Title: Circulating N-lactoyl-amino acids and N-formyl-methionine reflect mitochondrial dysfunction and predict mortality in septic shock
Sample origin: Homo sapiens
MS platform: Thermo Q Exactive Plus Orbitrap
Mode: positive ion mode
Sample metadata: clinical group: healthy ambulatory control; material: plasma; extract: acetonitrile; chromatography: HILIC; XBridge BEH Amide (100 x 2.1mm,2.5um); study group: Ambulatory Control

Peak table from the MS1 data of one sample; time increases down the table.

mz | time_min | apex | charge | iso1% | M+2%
582.423 | 2.28 | 4.0e5 | - | - | -
86.096 | 2.28 | 3.6e5 | - | - | -
130.159 | 2.28 | 3.0e5 | - | - | -
88.076 | 2.28 | 2.9e5 | - | - | -
72.081 | 2.28 | 2.1e5 | - | - | -
124.083 | 2.28 | 2.1e5 | - | - | -
438.297 | 2.28 | 1.8e5 | - | - | -
128.071 | 2.28 | 1.4e5 | - | - | -
989.655 | 2.28 | 1.2e5 | 1 | 48 | -
388.153 | 2.28 | 1.1e5 | - | - | -
464.313 | 2.28 | 9.4e4 | - | - | -
492.308 | 2.28 | 8.3e4 | - | - | -
159.113 | 2.28 | 5.4e4 | - | - | -
327.008 | 2.28 | 4.9e4 | - | - | -
166.062 | 2.28 | 4.9e4 | - | - | -
217.107 | 2.28 | 4.3e4 | - | - | -
104.107 | 2.30 | 5.0e5 | - | - | -
580.409 | 2.30 | 3.7e5 | - | - | -
509.379 | 2.30 | 2.2e5 | - | - | -
497.373 | 2.30 | 1.6e5 | - | - | -
490.365 | 2.30 | 6.9e4 | - | - | -
452.277 | 2.30 | 6.9e4 | - | - | -
187.126 | 2.30 | 5.1e4 | - | - | -
578.392 | 2.32 | 8.2e5 | 1 | 29 | -
520.372 | 2.32 | 2.2e5 | - | - | -
532.338 | 2.32 | 1.4e5 | - | - | -
392.287 | 2.32 | 6.4e4 | - | - | -
763.523 | 2.32 | 4.7e4 | - | - | -
416.337 | 2.32 | 4.7e4 | - | - | -
978.657 | 2.32 | 4.4e4 | - | - | -
183.113 | 2.34 | 9.3e5 | 1 | 15 | -
154.050 | 2.34 | 5.5e5 | 1 | 7 | -
177.066 | 2.34 | 3.6e5 | 1 | 11 | -
259.176 | 2.34 | 2.1e5 | - | - | -
329.252 | 2.34 | 1.9e5 | - | - | -
127.087 | 2.34 | 1.6e5 | - | - | -
963.640 | 2.34 | 1.4e5 | - | - | -
528.310 | 2.34 | 1.1e5 | - | - | -
123.092 | 2.34 | 1.0e5 | - | - | -
504.343 | 2.34 | 9.9e4 | - | - | -
